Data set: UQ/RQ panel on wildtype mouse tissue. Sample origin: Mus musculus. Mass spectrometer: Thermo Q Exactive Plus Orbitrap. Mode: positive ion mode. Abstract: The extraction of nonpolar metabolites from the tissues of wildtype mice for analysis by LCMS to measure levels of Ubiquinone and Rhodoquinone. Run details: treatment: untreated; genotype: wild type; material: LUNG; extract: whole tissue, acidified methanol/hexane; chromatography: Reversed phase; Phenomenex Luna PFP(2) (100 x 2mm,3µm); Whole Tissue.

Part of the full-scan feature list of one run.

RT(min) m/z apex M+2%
8.35 839.658 4.8e4 -
8.35 961.717 4.6e4 -
8.35 840.682 4.5e4 -
8.35 955.731 4.4e4 -
8.35 872.744 4.4e4 -
8.35 952.700 4.3e4 -
8.35 856.652 4.2e4 -
8.35 827.604 4.0e4 -
8.35 901.692 3.9e4 -
8.35 645.455 3.9e4 -
8.35 957.711 3.8e4 -
8.35 671.470 3.8e4 -
8.35 864.618 3.8e4 -
8.35 635.416 3.8e4 -
8.35 793.554 3.8e4 -
8.35 788.600 3.7e4 -
8.35 761.593 3.7e4 -
8.35 833.563 3.6e4 -
8.35 847.632 3.6e4 -
8.35 833.419 3.5e4 -
8.35 786.598 3.5e4 -
8.35 963.735 3.5e4 -
8.35 903.615 3.5e4 -
8.35 618.620 3.4e4 -
8.35 675.504 3.3e4 -
8.35 995.681 3.1e4 -
8.35 800.573 3.1e4 -
8.35 971.749 3.1e4 73
8.35 775.430 3.1e4 -
8.35 601.611 3.0e4 -
8.35 888.735 2.9e4 -
8.35 634.645 2.9e4 -
8.35 637.395 2.8e4 -
8.35 751.496 2.8e4 -
8.35 627.595 2.8e4 -
8.35 948.730 2.7e4 -
8.35 977.693 2.7e4 -
8.35 629.486 2.7e4 -
8.35 979.682 2.7e4 -
8.35 834.578 2.6e4 -
8.35 745.516 2.6e4 -
8.35 749.527 2.5e4 -
8.35 659.515 2.5e4 -
8.35 877.603 2.5e4 -
8.35 812.628 2.5e4 -
8.35 777.577 2.5e4 -
8.35 989.721 2.3e4 -
8.35 705.502 2.3e4 -
8.35 843.683 4.5e4 -
8.35 616.464 2.3e4 -
8.36 924.745 6.0e4 -
8.36 616.592 4.7e4 -
8.36 837.582 4.3e4 -
8.36 947.741 4.1e4 -
8.36 965.706 3.4e4 -
8.36 631.531 3.2e4 -
8.36 783.569 2.9e4 -
8.36 853.588 2.5e4 -
8.36 859.671 3.2e4 -
8.36 666.644 2.3e4 -
8.36 969.723 3.3e4 -
8.36 675.494 2.7e4 -
8.36 930.687 2.3e4 -
8.37 753.498 2.4e4 -
8.37 926.727 4.3e4 -
8.37 834.594 2.7e4 -
8.37 681.496 2.6e4 -
8.37 965.726 2.3e4 -
8.38 872.731 3.6e4 -
8.38 971.738 2.4e4 -
8.38 929.704 3.6e4 -
8.38 785.586 3.2e4 -
8.38 963.732 2.7e4 -
8.38 950.670 2.5e4 -
8.40 969.738 3.0e4 -
8.41 889.658 5.4e4 -
8.41 621.432 5.3e4 -
8.41 949.664 4.9e4 -
8.41 701.396 3.7e4 -
8.41 862.623 2.5e4 -
8.41 930.710 2.4e4 -
8.41 797.547 2.3e4 -
8.41 967.655 4.1e4 -
8.41 856.653 3.6e4 -
8.41 793.557 3.3e4 -
8.41 679.475 3.1e4 -
8.41 890.645 2.6e4 -
8.41 903.631 2.5e4 -
8.41 841.689 6.4e4 -
8.41 774.433 6.3e4 -
8.41 811.592 4.8e4 -
8.41 839.664 4.2e4 -
8.41 947.724 4.0e4 -
8.41 757.589 3.8e4 -
8.41 825.584 3.4e4 -
8.41 969.720 3.1e4 -
8.41 645.449 3.0e4 -
8.41 971.752 2.6e4 -
8.41 973.736 2.3e4 -
8.42 926.715 4.3e4 -
8.43 639.336 3.9e4 -
8.43 679.463 3.2e4 -
8.44 818.449 4.2e4 -
8.44 639.351 4.0e4 -
8.44 785.586 3.9e4 -
8.44 757.567 3.8e4 -
8.44 901.687 3.7e4 -
8.44 753.490 2.5e4 -
8.44 825.583 2.4e4 -
8.44 805.569 2.3e4 -
8.44 811.586 3.9e4 -
8.44 673.480 3.6e4 -
8.44 995.680 2.7e4 -
8.44 969.737 2.8e4 -
8.45 621.432 6.1e4 -
8.45 924.746 5.0e4 -
8.45 839.647 3.8e4 -
8.45 793.547 3.5e4 -
8.45 963.732 3.0e4 -
8.45 627.595 2.7e4 -
8.45 783.583 2.7e4 -
8.45 954.720 2.5e4 -
8.45 862.626 2.5e4 -
8.45 815.639 2.3e4 -
8.45 661.445 2.3e4 -
8.45 830.638 2.3e4 -
8.45 899.736 5.8e4 -
8.45 757.590 3.5e4 -
8.45 775.427 2.7e4 -
8.45 834.585 2.7e4 -
8.45 849.582 2.7e4 -
8.45 774.447 6.7e4 -
8.45 817.591 3.2e4 -
8.45 784.596 2.6e4 -
8.45 848.630 2.3e4 -
8.45 797.644 2.3e4 -
8.46 600.470 2.4e4 -
8.46 924.779 5.2e4 -
8.46 735.586 3.1e4 -
8.46 947.733 3.5e4 -
8.47 906.650 4.2e4 -
8.47 845.623 3.9e4 -
8.47 949.666 5.0e4 -
8.47 926.704 4.3e4 -
8.47 880.598 4.0e4 -
8.47 859.672 3.6e4 -
8.47 900.674 2.8e4 -
8.47 930.696 2.7e4 -
8.47 862.617 2.7e4 -
8.47 609.355 2.6e4 -
8.48 639.352 4.0e4 -
8.48 821.591 2.7e4 -
8.48 797.530 2.7e4 -
8.48 703.499 2.4e4 -
8.48 859.541 2.3e4 -
8.48 901.692 3.6e4 -
8.48 924.777 5.8e4 -
8.48 803.607 3.6e4 -
8.48 952.686 3.5e4 -
8.48 888.730 2.5e4 -
8.48 977.699 2.4e4 77
8.48 965.726 2.3e4 -
8.49 793.560 2.8e4 -
8.49 859.702 3.0e4 -
8.49 862.629 2.3e4 -
8.49 916.695 3.3e4 -
8.49 648.475 2.5e4 -
8.49 631.641 6.8e4 -
8.49 929.695 4.6e4 -
8.49 842.689 3.5e4 -
8.49 969.724 3.2e4 -
8.49 810.572 3.1e4 -
8.49 900.695 2.9e4 -
8.49 853.591 2.6e4 -
8.50 645.453 3.6e4 -
8.50 903.662 3.0e4 -
8.51 952.700 3.3e4 -
8.51 796.663 2.7e4 -
8.51 757.568 3.2e4 -
8.51 851.567 2.3e4 -
8.51 621.442 5.0e4 -
8.51 916.689 3.2e4 -
8.51 797.625 2.5e4 -
8.51 750.517 2.5e4 -
8.51 675.489 2.4e4 -
8.52 677.478 3.6e4 -
8.52 757.590 3.8e4 -
8.52 834.596 2.8e4 -
8.52 705.501 2.5e4 -
8.52 963.737 2.4e4 -
8.52 639.335 4.1e4 -
8.52 675.499 2.7e4 -
8.52 825.569 2.5e4 -
8.53 807.541 2.3e4 -
8.53 813.615 4.5e4 -
8.53 814.644 3.7e4 -
8.53 842.699 3.1e4 -
8.53 783.572 3.0e4 -
8.53 957.705 3.0e4 -
8.53 903.621 2.6e4 -
8.53 834.579 2.6e4 -
8.53 862.633 2.4e4 -
8.53 661.445 2.4e4 -
8.53 877.576 2.4e4 -
8.53 784.593 2.3e4 -
8.53 901.684 3.1e4 -
8.54 950.670 3.2e4 -
8.54 743.417 2.7e4 -
8.54 942.733 2.9e4 -
8.54 900.669 2.7e4 -
8.56 890.640 2.8e4 -
8.56 800.574 2.6e4 -
8.56 929.700 4.6e4 -
8.56 899.725 6.0e4 -
8.56 941.727 5.8e4 -
8.56 967.650 4.7e4 -
8.56 880.597 4.4e4 -
8.56 814.654 4.3e4 -
8.56 796.642 3.3e4 -
8.56 955.732 3.2e4 -
8.56 963.721 2.8e4 -
8.56 735.586 2.8e4 -
8.56 903.624 2.7e4 -
8.56 661.444 2.6e4 -
8.56 707.475 2.6e4 -
8.56 995.681 2.5e4 -
8.56 977.702 2.3e4 -
8.56 866.702 5.5e4 -
8.56 621.429 5.2e4 -
8.56 947.739 5.0e4 -
8.56 605.409 4.6e4 -
8.56 616.592 4.0e4 -
8.56 757.568 3.9e4 -
8.56 635.417 3.8e4 -
8.56 901.687 3.5e4 -
8.56 761.593 3.5e4 -
8.56 683.379 3.3e4 -
8.56 793.557 3.2e4 -
8.56 950.655 3.2e4 -
8.56 833.421 2.9e4 -
8.56 721.488 2.9e4 -
8.56 851.568 2.8e4 -
8.56 800.577 2.7e4 -
8.56 753.494 2.5e4 -
8.56 658.507 2.5e4 -
8.56 733.552 2.3e4 -
8.56 627.396 2.3e4 -
8.57 707.483 2.8e4 -
8.57 634.644 2.5e4 -
8.57 788.590 2.6e4 -
8.57 672.535 2.4e4 -
8.58 755.563 2.7e4 -
8.58 947.722 3.4e4 -
8.58 645.448 3.4e4 -
8.58 856.652 3.3e4 -
8.58 631.532 3.0e4 -
8.58 993.667 2.9e4 -
8.58 830.640 2.9e4 -
8.58 627.595 2.3e4 -
8.59 889.668 6.8e4 -
8.59 687.385 6.7e4 -
8.59 949.670 6.6e4 -
8.59 621.439 6.4e4 -
8.59 906.655 5.3e4 -
8.59 929.696 5.2e4 -
8.59 928.715 5.2e4 -
8.59 813.616 5.1e4 -
8.59 731.541 5.1e4 -
8.59 839.659 5.0e4 -
8.59 932.683 5.0e4 -
8.59 673.486 5.0e4 -
8.59 649.441 5.0e4 -
8.59 916.699 4.9e4 -
8.59 616.625 4.9e4 -
8.59 901.695 4.9e4 -
8.59 842.694 4.8e4 -
8.59 811.595 4.5e4 -
8.59 699.399 4.4e4 -
8.59 942.718 4.2e4 -
8.59 845.619 4.1e4 -
8.59 872.740 4.0e4 -
8.59 856.653 4.0e4 -
8.59 793.550 4.0e4 -
8.59 802.604 3.9e4 -
8.59 605.526 3.8e4 -
8.59 677.474 3.7e4 -
8.59 803.607 3.7e4 -
8.59 827.606 3.6e4 -
8.59 756.551 3.5e4 -
8.59 797.549 3.4e4 -
8.59 955.730 3.3e4 -
8.59 748.533 3.3e4 -
8.59 959.714 3.3e4 -
8.59 743.416 3.2e4 -
8.59 775.428 3.2e4 -
8.59 957.709 3.2e4 -
8.59 963.732 3.2e4 -
8.59 890.654 3.1e4 -
8.59 675.501 3.1e4 -
8.59 968.648 3.0e4 -
8.59 657.512 2.8e4 -
8.59 815.639 2.8e4 -
8.59 971.747 2.8e4 -
8.59 972.742 2.7e4 47
8.59 862.623 2.6e4 -
8.59 962.726 2.4e4 -
8.59 646.619 2.3e4 -
8.59 703.506 2.3e4 -
8.59 777.577 2.3e4 -
8.59 812.624 2.3e4 -
8.59 745.515 2.3e4 -
8.59 952.696 4.0e4 -
8.59 969.721 3.4e4 -
8.59 784.588 2.6e4 -
8.59 772.526 2.4e4 -
8.59 679.471 3.9e4 -
8.60 631.540 2.5e4 -
8.61 929.703 4.2e4 -
8.61 639.351 3.6e4 -
8.61 648.473 3.4e4 -
8.61 766.523 3.2e4 -
8.61 784.601 2.8e4 -
8.61 888.726 2.8e4 -
8.61 769.604 2.6e4 -
8.61 968.668 2.6e4 -
8.61 605.519 2.4e4 -
8.61 954.728 3.0e4 -
8.61 661.461 2.4e4 -
8.61 899.724 5.8e4 -
8.61 701.398 4.2e4 -
8.61 952.688 3.9e4 -
8.61 811.591 3.9e4 -
8.61 840.683 3.7e4 -
8.61 901.686 3.5e4 -
8.61 957.719 3.2e4 -
8.61 995.681 3.0e4 -
8.61 691.497 2.3e4 -
8.61 757.589 4.1e4 -
8.61 825.577 2.5e4 -
8.62 942.729 3.8e4 -
8.62 649.436 4.1e4 -
8.62 683.385 2.8e4 -
8.62 673.483 2.7e4 -
8.63 949.662 4.7e4 -
8.63 839.650 3.9e4 -
8.63 965.718 2.3e4 -
8.63 810.584 3.5e4 -
8.64 821.607 2.5e4 -
8.64 783.564 2.4e4 -
8.65 774.434 6.0e4 -
8.65 872.748 3.7e4 -
8.65 961.729 3.1e4 -
8.65 681.497 2.7e4 -
8.65 859.673 2.6e4 -
8.65 839.663 3.3e4 -
8.65 880.600 3.1e4 -
8.65 851.574 2.7e4 -
8.65 890.645 2.6e4 -
8.66 616.625 3.6e4 -
8.66 753.494 2.5e4 -
8.66 830.650 2.3e4 -
8.67 649.442 4.4e4 -
8.67 679.473 3.1e4 -
8.67 735.567 2.7e4 -
8.67 733.557 2.3e4 -
8.67 899.730 6.5e4 -
8.67 842.696 3.9e4 -
8.67 859.702 3.6e4 -
8.67 793.551 3.3e4 -
8.67 957.718 2.7e4 -
8.67 853.589 2.5e4 -
8.67 634.642 2.5e4 -
8.67 968.662 2.4e4 -
8.67 888.754 2.4e4 -
8.67 950.672 3.4e4 -
8.68 677.480 3.9e4 -
8.68 901.687 3.7e4 -
8.68 793.557 3.6e4 -
8.68 679.463 3.6e4 -
8.68 810.590 3.3e4 -
8.68 916.687 3.2e4 -
8.68 969.730 3.2e4 -
8.68 930.693 3.1e4 -
8.68 675.488 3.1e4 -
8.68 834.598 2.9e4 -
8.68 950.654 2.8e4 -
8.68 777.575 2.6e4 -
8.68 877.576 2.5e4 -
8.68 830.639 2.4e4 -
8.69 817.614 4.1e4 -
8.69 675.506 2.7e4 -
8.69 977.706 2.6e4 -
8.69 862.625 2.6e4 -
8.69 755.558 2.5e4 -
8.69 995.677 2.5e4 -
8.69 814.650 5.0e4 -
8.70 924.747 5.3e4 -
8.70 839.652 3.4e4 -
8.71 951.679 6.0e4 -
8.71 929.699 5.1e4 -
